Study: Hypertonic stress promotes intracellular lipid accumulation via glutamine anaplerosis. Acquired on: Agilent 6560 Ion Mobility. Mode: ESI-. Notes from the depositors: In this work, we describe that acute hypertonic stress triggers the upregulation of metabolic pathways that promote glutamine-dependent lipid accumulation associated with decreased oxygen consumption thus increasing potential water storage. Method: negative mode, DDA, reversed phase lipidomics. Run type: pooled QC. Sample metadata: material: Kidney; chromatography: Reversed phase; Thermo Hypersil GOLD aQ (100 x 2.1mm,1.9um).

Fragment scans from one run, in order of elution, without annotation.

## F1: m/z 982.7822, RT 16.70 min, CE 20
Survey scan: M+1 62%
982.783|100.00
281.250|23.06
283.264|5.56
180.992|3.69
509.024|3.09
879.006|2.85
444.287|2.66
698.031|2.65
210.986|2.14
895.034|2.13
885.064|2.12
632.978|2.11
925.059|2.02
282.252|1.97
858.978|1.97
419.247|1.88
752.998|1.74
842.044|1.71
570.020|1.67
411.006|1.52
799.051|1.50
608.107|1.35
533.031|1.31
615.034|1.29
919.537|1.27
480.971|1.21
757.061|1.15
668.037|1.14

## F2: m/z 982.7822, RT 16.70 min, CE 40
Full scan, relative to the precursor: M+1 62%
281.248|100.00
283.262|14.60
982.781|10.60
718.534|6.20
378.240|5.89
641.988|5.20
606.976|4.49
296.995|4.34
419.260|4.33
601.004|3.22
700.548|3.16
602.066|3.10
344.991|3.00
434.276|2.97
845.969|2.86
379.208|2.85
665.253|2.65
674.982|2.53
322.003|2.51
514.994|2.48
658.008|2.46
500.030|2.42
778.096|2.40
253.225|2.29
534.978|2.15
253.144|2.01

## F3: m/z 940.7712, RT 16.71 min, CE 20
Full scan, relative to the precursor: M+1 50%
940.773|100.00
281.249|38.21
880.676|19.19
881.665|13.32
307.022|11.51
442.968|10.67
308.996|9.71
440.092|9.41
282.247|9.37
256.235|8.89
757.011|8.25
218.984|8.06
667.006|7.71
634.603|7.23
711.998|6.76
599.027|6.73
661.006|6.71
316.979|6.60
363.026|6.51
592.984|5.80
358.012|5.32
670.975|5.24
255.229|4.78
367.362|4.60
469.008|4.38
180.231|4.36
795.028|4.24
516.016|4.16

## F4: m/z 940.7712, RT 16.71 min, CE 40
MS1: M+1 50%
281.248|100.00
255.233|28.30
940.773|24.35
305.245|19.84
676.537|15.97
367.357|13.49
798.974|11.94
253.216|11.87
468.003|11.29
562.016|10.28
262.004|9.96
283.250|9.95
282.248|9.80
778.975|9.04
489.013|8.98
519.006|8.26
254.219|8.13
522.989|7.97
183.071|7.73
236.942|7.66
542.991|6.69
481.004|6.49
636.987|6.45
781.049|6.29
633.648|6.09
348.995|5.92
660.531|5.59
488.975|5.22

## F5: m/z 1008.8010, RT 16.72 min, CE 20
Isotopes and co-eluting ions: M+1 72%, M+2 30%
1008.800|100.00
281.251|19.48
724.978|7.31
915.976|6.48
991.048|6.24
968.680|6.22
298.969|5.83
318.996|5.79
732.989|5.65
407.059|5.56
339.007|5.42
825.023|5.07
283.267|4.68
354.996|4.66
755.045|4.52
167.998|4.49
838.991|4.01
633.989|3.97
948.127|3.90
787.043|3.88
542.992|3.73
989.048|3.71
427.001|3.36
882.016|2.78
865.133|2.63
944.896|2.50
940.755|2.35
633.341|2.29

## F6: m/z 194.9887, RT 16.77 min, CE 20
181.938|100.00
145.839|95.02
106.053|90.33
183.969|65.92
172.894|60.01
129.046|55.03
132.109|54.98
100.911|50.00
133.957|50.00
158.181|50.00
161.818|50.00
160.173|45.00
116.843|43.41
129.026|40.50
114.965|39.99
124.168|35.06
132.889|35.06
122.869|35.01
131.028|35.01
133.849|35.01
153.072|35.01
189.882|35.01
108.857|30.00
126.965|30.00
136.850|30.00
166.047|30.00
188.009|30.00
122.057|25.07

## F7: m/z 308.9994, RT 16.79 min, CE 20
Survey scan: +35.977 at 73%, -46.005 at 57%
268.982|100.00
146.988|59.47
154.984|44.92
180.992|42.26
175.059|30.64
128.998|30.10
165.014|17.35
259.074|16.38
250.030|4.88
226.884|3.87
146.966|3.87
262.713|3.87
206.081|3.57
225.097|3.57
254.739|3.57
108.032|3.27
289.866|3.27
143.990|3.25
278.160|3.01
217.192|3.00
288.282|2.98
140.984|2.98
161.986|2.98
205.057|2.98
306.775|2.98
140.935|2.76
151.010|2.68
274.105|2.68

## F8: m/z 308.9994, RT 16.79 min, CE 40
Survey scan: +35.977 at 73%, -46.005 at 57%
275.200|100.00
114.999|74.22
138.854|40.01
240.986|32.81
160.067|9.95
196.800|6.81
253.177|5.88
221.812|5.50
102.056|4.98
100.866|4.66
222.108|4.55
121.996|4.17
109.890|4.10
307.341|3.61
138.003|3.16
281.717|3.16
200.859|2.72
211.254|2.71
225.180|2.71
286.791|2.71
105.023|2.54
170.079|2.54
241.768|2.41
201.994|2.27
302.104|2.26

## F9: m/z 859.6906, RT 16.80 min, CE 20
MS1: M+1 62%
799.669|100.00
800.669|17.82
800.613|2.04

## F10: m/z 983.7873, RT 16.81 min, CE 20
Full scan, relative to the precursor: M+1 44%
983.788|100.00
281.250|11.04
900.024|5.37
914.867|5.30
284.265|4.43
631.004|4.32
168.987|3.79
510.074|3.73
645.001|3.69
923.982|3.65
759.049|3.64
485.921|2.98
758.072|2.92
581.038|2.86
253.221|2.82
843.013|2.18
940.879|2.09
800.117|2.08
924.763|1.99
938.869|1.84
764.040|1.79
184.975|1.64
677.239|1.56
639.009|1.27
747.561|1.09
218.984|1.06
947.837|0.95
981.679|0.90

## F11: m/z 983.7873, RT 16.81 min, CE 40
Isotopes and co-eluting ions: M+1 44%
281.249|100.00
282.253|65.19
283.265|58.35
109.065|21.44
139.076|20.76
757.049|18.82
983.784|15.25
227.092|15.01
255.234|10.06
364.991|9.86
924.764|9.55
217.008|8.29
501.033|8.29
253.214|8.15
698.987|7.98
809.013|7.97
378.246|7.56
607.274|7.43
541.001|7.20
512.042|6.43
589.035|6.21
284.268|6.16
312.359|6.15
629.649|5.49
966.007|5.34
669.547|5.27
940.722|5.08
282.850|4.60

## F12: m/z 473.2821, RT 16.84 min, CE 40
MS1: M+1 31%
205.157|100.00
473.281|87.60
457.256|84.13
288.989|60.89
242.977|50.88
443.223|41.43
240.010|36.52
140.993|34.40
458.260|31.96
325.987|31.54
364.977|22.40
319.997|17.46
227.991|12.76
255.127|6.52
302.031|3.76
387.012|3.59
231.987|3.47
312.279|3.21
346.189|3.18
457.314|2.93
408.323|2.89
248.875|2.89
451.762|2.89
167.026|2.51
448.298|2.51
239.008|2.32
205.214|2.05

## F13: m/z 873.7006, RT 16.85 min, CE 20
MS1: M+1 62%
813.672|100.00
397.673|13.16
458.965|11.66
814.645|10.88
337.307|9.51
796.021|9.23
741.575|7.91
814.680|7.78
661.985|7.73
314.990|6.83
500.099|6.40
366.341|6.01
873.713|5.95
834.004|5.88
668.998|5.82
814.445|5.64
773.066|4.92
814.966|4.69
645.042|3.92
362.993|3.56
826.801|3.49
504.354|3.23
190.890|3.01
820.341|2.98
709.029|2.85
499.017|2.73
168.173|2.68
770.071|2.68

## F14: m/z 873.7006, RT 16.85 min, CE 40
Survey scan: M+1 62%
813.683|100.00
345.996|18.73
109.992|18.35
335.292|18.18
337.310|16.33
363.327|15.84
364.325|13.17
477.354|12.85
365.003|12.78
814.681|11.50
584.993|10.75
364.292|10.38
527.979|9.70
365.344|9.58
339.317|8.31
549.040|8.30
316.979|7.93
747.107|7.58
169.041|7.20
424.003|7.17
404.839|7.09
629.015|7.01
431.988|6.51
569.050|6.05
512.966|6.02
384.031|5.91
437.423|5.85
367.087|5.71

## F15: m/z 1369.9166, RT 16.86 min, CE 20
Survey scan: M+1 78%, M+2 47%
1369.917|100.00
418.993|12.12
708.511|10.22
337.034|7.39
1136.067|7.15
978.988|6.94
1042.114|6.92
844.658|6.81
144.990|6.79
777.542|6.34
384.991|5.92
1027.991|5.91
862.017|5.29
1345.962|5.15
879.466|5.03
982.092|4.96
501.041|4.92
1250.126|4.64
1084.078|4.64
709.033|4.35
643.420|4.33
534.055|4.06
1273.899|4.01
400.984|3.61
1330.040|3.52
315.050|3.34
1017.952|3.18
161.089|3.12

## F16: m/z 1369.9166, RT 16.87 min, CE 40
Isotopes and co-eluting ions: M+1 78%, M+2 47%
1369.916|100.00
253.212|25.10
669.447|20.83
641.406|16.22
784.011|15.32
945.033|14.84
701.026|14.39
716.932|14.09
455.050|13.68
587.023|13.40
300.866|13.23
238.025|12.33
407.220|12.08
730.934|11.42
792.496|11.35
389.216|11.06
235.002|11.01
1207.071|10.88
671.453|10.85
1147.009|10.44
924.053|9.92
704.078|9.33
725.483|8.52
981.016|7.91
985.757|7.65
248.992|6.99
615.984|6.99
942.953|6.92

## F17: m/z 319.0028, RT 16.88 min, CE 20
204.992|100.00
152.994|89.55
236.998|63.87
231.003|60.25
278.976|50.39
116.999|49.66
166.989|40.16
279.793|23.30
271.205|10.83
198.851|8.69
229.779|8.66
290.968|8.45
205.031|8.08
163.014|6.85
140.986|6.76
219.041|6.76
160.833|6.26
241.909|6.20
187.895|5.64
251.924|5.21
289.896|5.07
148.822|4.60
205.049|4.53
237.854|4.53
294.967|4.51
311.107|4.51
221.943|4.20
150.959|4.14

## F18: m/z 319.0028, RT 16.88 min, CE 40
145.021|100.00
137.004|93.12
172.999|51.86
229.996|25.51
166.994|23.86
279.199|14.83
291.758|8.59
220.995|7.64
196.152|7.17
116.844|7.17
254.989|6.71
286.167|4.77
147.988|4.29
209.192|4.29
244.202|4.29
202.815|3.90
316.787|3.88
139.860|3.82
142.933|3.76
305.859|3.51
169.809|3.36
218.100|3.35
193.052|3.34
159.812|3.34
210.068|3.34
214.271|3.34
269.742|3.34
158.190|2.87

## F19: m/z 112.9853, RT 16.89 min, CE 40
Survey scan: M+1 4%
103.272|100.00
103.494|79.98

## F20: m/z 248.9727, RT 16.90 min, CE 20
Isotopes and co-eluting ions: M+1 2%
248.973|100.00
198.999|19.18
191.876|3.85
103.877|3.26
123.112|3.05
113.083|2.23
185.027|1.43
230.027|1.21

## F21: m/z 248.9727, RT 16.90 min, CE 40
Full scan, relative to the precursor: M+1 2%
128.993|100.00
162.469|16.63
146.641|10.97
142.354|7.54

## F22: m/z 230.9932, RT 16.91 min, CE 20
166.990|100.00
210.979|55.91
140.990|33.06
182.988|32.57
210.996|8.95
174.071|7.79
199.217|7.10
117.975|7.01
193.981|6.64
117.881|6.27
195.029|5.48
124.878|4.28
222.232|4.28
113.950|3.89
156.894|3.89
216.132|3.89
158.828|3.53
181.184|3.52
111.977|3.52
161.898|3.50
176.876|3.50
168.073|3.12
114.006|3.11
186.116|2.80
155.911|2.73
197.845|2.73
171.121|2.73
192.893|2.73

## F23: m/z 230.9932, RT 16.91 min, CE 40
140.997|100.00
105.015|56.59
183.173|12.90
138.142|6.91
185.160|5.53
185.898|5.35
159.874|4.28
211.896|3.94
182.853|3.57
228.001|3.57
101.016|3.24
123.850|3.21
113.861|2.85
117.025|2.52
204.994|2.50
141.039|2.41
105.106|2.19
212.220|2.17
170.889|2.15

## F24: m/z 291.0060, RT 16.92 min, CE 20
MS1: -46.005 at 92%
163.024|100.00
187.986|69.73
116.995|63.48
195.010|40.99
135.082|34.42
223.000|33.72
176.992|32.52
212.160|23.47
202.990|15.32
188.005|14.53
274.225|8.62
170.158|7.86
224.808|7.21
277.882|7.17
197.073|6.70
180.911|5.93
189.829|4.54
226.827|3.92
185.164|3.53
244.082|3.53
255.216|3.53
166.962|3.14
112.854|3.14
122.835|3.14
163.094|3.14
217.761|3.14
188.038|2.75
218.912|2.75

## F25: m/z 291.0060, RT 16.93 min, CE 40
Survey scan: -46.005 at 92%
114.999|100.00
164.994|86.33
102.005|61.77
128.994|56.93
142.995|54.35
162.018|51.27
223.998|40.97
116.985|27.59
172.004|25.20
170.122|10.78
144.917|6.57
213.224|5.73
165.215|5.33
173.815|5.33
267.212|4.94
267.781|4.62
257.292|4.52
168.976|4.29
262.730|4.10
128.880|3.69
178.851|3.69
208.981|3.69
143.024|3.51
228.017|3.34
156.999|3.28
161.076|3.28
206.900|3.28
118.996|2.91

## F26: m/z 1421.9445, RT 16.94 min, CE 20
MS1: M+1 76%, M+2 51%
1421.944|100.00
633.238|9.82
220.978|8.97
1349.690|7.45
607.037|5.49
1257.010|5.26
515.055|4.72
1307.776|4.35
1393.355|4.01
1338.169|3.57
1075.056|3.45
1155.962|3.12
1299.051|3.00
1230.548|2.81
1402.117|2.78
1296.048|2.75
897.934|2.66
1322.054|2.48
242.856|2.47
427.025|2.43
1380.206|2.28
554.326|2.20
1276.084|2.18
747.522|2.08
941.118|2.02
1378.085|1.97
1108.109|1.94
306.202|1.77

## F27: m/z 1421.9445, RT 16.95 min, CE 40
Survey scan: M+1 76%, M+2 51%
1421.949|100.00
671.472|35.89
693.450|31.10
389.207|15.31
643.430|13.61
933.262|11.10
253.194|10.22
972.216|10.05
208.985|9.33
635.965|9.16
253.215|8.17
655.856|8.14
1386.128|7.53
574.207|7.31
237.110|7.03
667.423|6.73
1249.030|6.10
493.977|5.86
1160.104|5.55
152.992|5.53
758.121|5.08
425.996|5.06
558.318|4.90
434.239|4.88
466.211|4.87
253.895|4.73
721.483|4.70
559.017|4.55

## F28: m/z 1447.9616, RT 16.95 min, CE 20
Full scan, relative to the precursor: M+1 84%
1447.961|100.00
259.781|9.88
1430.044|6.99
697.476|5.73
1338.014|5.67
1380.061|5.11
820.994|5.05
664.028|4.93
377.713|4.56
1304.974|4.46
576.989|4.28
453.996|3.94
377.273|3.30
794.982|3.16
1402.157|3.14
306.980|3.08
1368.127|3.02
1126.027|3.02
415.222|2.98
621.574|2.56
346.321|2.25
1281.180|2.07
1305.804|2.00
1228.062|1.88
518.751|1.78
459.108|1.78
1363.193|1.59
1195.187|1.58

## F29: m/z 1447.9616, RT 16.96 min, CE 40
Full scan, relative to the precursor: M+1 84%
1447.964|100.00
726.078|7.54
389.204|7.34
1143.726|6.65
1446.134|6.63
279.233|6.47
758.329|6.07
807.456|4.79
1227.985|4.42
437.207|4.40
415.222|4.35
719.474|4.31
800.668|4.04
881.943|3.92
693.443|3.74
1410.074|3.69
1312.686|3.66
1000.965|3.48
671.461|3.02
1005.079|2.96
1036.138|2.73
669.451|2.71
642.812|2.70
755.202|2.62
583.065|2.55
697.495|2.54
1317.845|2.29
1265.337|2.20

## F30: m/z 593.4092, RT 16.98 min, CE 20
547.401|100.00
449.019|63.23
453.030|54.39
450.007|48.95
137.058|46.58
448.998|46.56
331.008|46.09
173.005|43.19
352.264|39.65
408.990|36.99
389.981|36.40
432.984|36.11
465.005|34.16
477.434|33.76
112.984|32.13
342.993|30.93
554.016|30.79
420.233|30.54
351.012|30.32
405.995|30.27
278.004|30.20
402.986|29.35
303.002|26.20
359.103|25.76
289.023|24.56
382.009|24.52
553.989|24.48
343.098|22.95

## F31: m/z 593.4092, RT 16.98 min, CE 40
365.020|100.00
238.014|74.80
341.011|68.26
384.986|68.02
241.008|52.05
322.008|51.22
304.994|50.44
406.989|44.63
233.992|44.34
360.020|42.72
115.074|40.62
337.016|39.50
369.999|37.50
513.990|36.87
154.997|36.67
388.982|31.52
202.989|31.13
402.994|29.64
575.531|29.37
342.003|28.93
165.022|28.10
314.988|28.08
531.772|26.76
328.987|26.44
533.374|25.34
321.190|22.53
575.581|18.55
506.300|17.69

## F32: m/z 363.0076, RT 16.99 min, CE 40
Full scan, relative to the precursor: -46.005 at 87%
252.992|100.00
250.994|52.00
236.994|45.92
200.992|40.36
174.999|32.47
172.997|27.12
108.988|26.86
147.017|25.93
116.995|18.70
123.066|8.89
175.013|7.37
214.780|7.36
246.052|6.99
350.862|6.63
339.833|6.26
104.928|5.93
122.000|5.91
171.048|5.18
136.923|5.15
197.210|4.82
135.916|4.42
295.069|4.19
167.205|4.08
288.123|4.05
237.030|4.05
164.938|3.82
337.198|3.73
180.067|3.70

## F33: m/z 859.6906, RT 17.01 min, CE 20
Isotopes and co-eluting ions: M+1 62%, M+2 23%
799.668|100.00
800.672|11.95
859.684|10.05
168.039|6.56
197.005|4.87
281.244|4.67
820.616|4.61
636.076|4.33
799.606|3.67
775.071|3.09
800.088|3.09
351.324|2.82
624.026|2.07
806.977|2.06
242.990|2.00

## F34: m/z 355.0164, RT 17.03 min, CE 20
270.979|100.00
210.980|97.51
178.011|84.18
293.245|77.64
309.142|72.85
168.988|71.92
251.026|61.13
244.030|54.79
251.008|51.17
208.997|51.12
311.150|48.90
220.980|38.38
212.023|22.39
266.985|21.91
223.280|19.31
320.149|18.24
139.042|14.67
198.999|13.40
251.061|11.06
187.847|10.11
211.007|9.69
181.043|9.64
177.020|9.24
205.059|8.19
290.109|7.96
114.024|7.15
339.782|6.81
220.928|5.92

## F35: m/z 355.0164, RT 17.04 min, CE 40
190.994|100.00
210.991|83.64
140.996|44.34
163.019|40.41
321.189|15.34
131.957|14.55
167.043|12.77
167.981|10.49
252.129|8.58
229.995|7.65
191.126|7.17
191.106|6.51
344.122|5.85
334.738|4.92
316.904|4.62
100.859|4.23
202.010|3.76
287.928|3.59
317.047|3.59
346.240|3.30
260.195|3.26
269.886|2.94
166.967|2.94
289.866|2.93
241.958|2.93
246.849|2.93
260.244|2.82
268.249|2.63

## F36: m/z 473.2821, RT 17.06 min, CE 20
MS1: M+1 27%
473.280|100.00
422.698|14.54
369.235|13.82
427.303|12.93
221.150|12.68
245.017|11.12
392.076|9.71
350.003|9.09
278.979|8.99
312.993|8.23
321.197|7.39
328.988|7.37
300.972|6.82
273.986|6.18
454.002|5.67
308.983|4.96
394.020|4.59
307.000|3.99
295.224|3.97
332.979|3.55
348.989|3.50
278.997|2.44
205.164|2.43
229.005|2.07
172.924|1.55
147.903|1.50
246.811|1.35
385.748|1.35

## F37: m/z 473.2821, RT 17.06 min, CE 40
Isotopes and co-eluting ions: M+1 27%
473.281|100.00
457.248|45.24
112.985|24.35
305.979|21.37
259.987|16.31
197.993|13.32
160.985|12.79
116.988|12.27
269.040|12.07
245.018|8.98
395.746|6.17
206.216|5.53
343.000|4.78
177.093|2.83
127.059|2.64
467.106|2.29
225.995|1.76
225.113|1.18
275.932|1.17
197.161|1.13
269.787|1.08
109.009|1.08
292.328|0.98
434.868|0.98
351.429|0.91

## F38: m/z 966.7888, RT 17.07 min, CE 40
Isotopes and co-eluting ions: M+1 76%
281.249|100.00
309.282|20.81
702.547|19.48
966.784|16.81
305.265|12.43
763.020|9.97
223.000|9.83
163.076|9.36
112.973|9.21
282.252|8.06
602.456|7.75
841.070|7.12
360.989|6.79
269.137|6.47
467.016|6.44
452.996|6.03
345.000|6.02
551.518|5.95
375.225|5.82
303.007|5.81
677.964|5.79
646.990|5.57
490.954|5.43
427.175|5.29
726.544|4.65
645.036|4.33
447.979|4.26
306.977|4.24

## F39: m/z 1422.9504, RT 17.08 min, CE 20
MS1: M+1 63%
1422.949|100.00
671.759|7.73
253.214|6.40
559.014|5.17
736.734|4.94
439.059|4.71
1223.062|4.64
1165.642|4.48
303.232|4.43
407.221|4.39
1161.005|4.39
1387.110|4.11
1393.630|3.98
1387.050|3.83
375.999|3.49
1405.030|3.28
1171.162|3.19
1383.061|3.12
625.986|3.08
985.081|3.07
235.095|2.82
1405.427|2.71
418.986|2.63
1080.924|2.58
852.001|2.51
1385.089|2.32
637.005|2.31
1119.086|2.27

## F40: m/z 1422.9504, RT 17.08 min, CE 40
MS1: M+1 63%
1422.947|100.00
253.217|36.08
829.443|12.68
389.202|11.40
480.039|11.00
1050.059|10.64
695.458|10.38
546.952|9.01
423.008|7.98
675.084|7.67
693.443|7.65
672.464|7.44
671.464|6.88
750.473|6.38
937.045|6.22
384.991|6.17
254.214|6.15
694.452|6.07
415.224|5.34
378.150|5.29
537.052|5.21
407.216|5.17
1099.068|5.08
249.017|4.81
396.017|4.76
808.445|4.76
1152.962|4.75
303.223|4.74

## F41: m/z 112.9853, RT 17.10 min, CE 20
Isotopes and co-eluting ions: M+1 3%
103.311|100.00

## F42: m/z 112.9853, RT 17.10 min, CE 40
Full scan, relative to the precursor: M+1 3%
101.478|100.00

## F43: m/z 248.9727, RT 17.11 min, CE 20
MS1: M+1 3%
248.970|100.00
178.987|9.11
125.016|2.62
191.871|1.36

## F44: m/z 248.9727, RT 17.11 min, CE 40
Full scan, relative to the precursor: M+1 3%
150.993|100.00
105.931|64.70
118.970|64.70
232.199|29.91

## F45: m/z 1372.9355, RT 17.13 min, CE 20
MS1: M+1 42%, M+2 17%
1372.933|100.00
422.995|4.16
1334.695|4.01
946.078|3.89
922.512|3.73
1209.039|3.66
253.216|3.60
389.198|2.84
1370.842|2.72
840.010|2.68
152.995|2.50
942.071|2.49
1309.299|2.43
390.020|2.20
961.063|2.18
643.433|2.13
672.464|2.13
336.108|2.04
281.079|2.00
1329.071|1.74
832.600|1.72
851.710|1.72
661.036|1.66
1125.976|1.61
1337.068|1.52
791.016|1.47
666.877|1.37
1154.132|1.36

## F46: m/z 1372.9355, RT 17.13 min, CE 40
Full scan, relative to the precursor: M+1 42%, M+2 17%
1372.933|100.00
389.211|24.50
672.474|20.21
671.459|19.35
253.218|15.92
644.432|14.69
643.434|13.85
700.462|8.22
1085.069|6.05
361.999|5.73
1090.061|5.55
567.011|4.93
571.022|4.46
152.995|4.45
1251.097|4.33
435.256|4.25
498.973|3.98
1043.071|3.82
367.002|3.53
390.993|3.52
645.431|3.27
1326.313|3.16
1291.156|2.99
717.094|2.94
1313.981|2.49
673.465|2.43
780.423|2.31
390.262|2.08

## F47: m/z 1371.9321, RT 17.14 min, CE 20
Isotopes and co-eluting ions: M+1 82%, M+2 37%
1371.929|100.00
643.433|5.17
152.996|5.10
141.055|4.90
671.466|4.86
281.022|4.23
879.956|3.29
577.632|2.56
1312.053|2.04
624.799|1.53
1089.669|1.47
1361.551|1.27
1352.188|1.16
802.459|1.10
662.646|1.03
801.248|0.93
412.478|0.89
1120.132|0.86
671.514|0.85
389.197|0.70
1140.505|0.58
142.034|0.56
1363.257|0.55
1347.564|0.55
532.524|0.53

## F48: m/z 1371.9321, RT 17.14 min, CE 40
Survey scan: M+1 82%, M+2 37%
1371.930|100.00
671.466|30.81
643.432|25.02
389.210|12.95
617.412|7.64
116.928|6.50
807.451|6.27
297.097|5.44
248.969|5.08
253.216|4.70
435.034|4.29
562.651|3.90
644.438|3.66
773.021|3.45
1328.079|3.42
643.978|3.38
1332.204|2.95
1292.042|2.94
984.010|2.90
1127.009|2.78
407.211|2.76
699.454|2.59
1208.038|2.52
728.371|2.41
1203.958|2.39
1175.529|2.26
672.951|1.91
523.394|1.89

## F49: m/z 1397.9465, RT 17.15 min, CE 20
1397.947|100.00
842.409|4.15
852.990|3.23
281.249|2.64
1359.055|2.50
768.310|2.45
295.362|2.41
1075.661|2.38
1377.981|2.33
684.996|2.30
315.008|2.12
780.948|2.00
672.461|1.57
1168.013|1.34
781.931|1.08
697.633|1.02
295.029|0.88
805.449|0.77
1168.787|0.62
645.503|0.61
773.620|0.61

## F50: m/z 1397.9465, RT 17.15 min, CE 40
1397.948|100.00
669.450|17.90
253.216|15.11
389.205|13.05
643.430|10.60
407.225|8.40
152.998|8.33
699.457|7.35
670.458|7.04
671.457|6.84
415.225|5.36
734.992|5.20
557.041|5.18
906.062|4.65
391.223|4.50
700.456|4.04
697.472|3.87
726.503|3.75
167.068|3.66
1358.038|3.59
584.277|3.39
1034.775|3.32
1219.041|3.28
725.489|3.09
429.010|3.01
480.013|3.01
644.438|3.00
279.232|2.90

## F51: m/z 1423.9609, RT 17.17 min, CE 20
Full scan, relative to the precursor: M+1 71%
1423.959|100.00
669.450|8.83
1043.016|5.33
165.016|4.91
407.214|4.05
760.766|3.77
874.497|3.05
1379.950|2.93
1397.931|2.85
1357.366|2.66
1404.123|2.36
1275.134|2.32
1127.044|2.28
1075.018|2.10
433.232|1.68
553.005|1.64
159.162|1.60
695.449|1.49
1360.088|1.44
1420.153|1.23
1157.052|1.20
415.225|1.07
1378.120|1.06
376.403|0.91
558.327|0.90
284.902|0.81
503.783|0.80
119.042|0.68
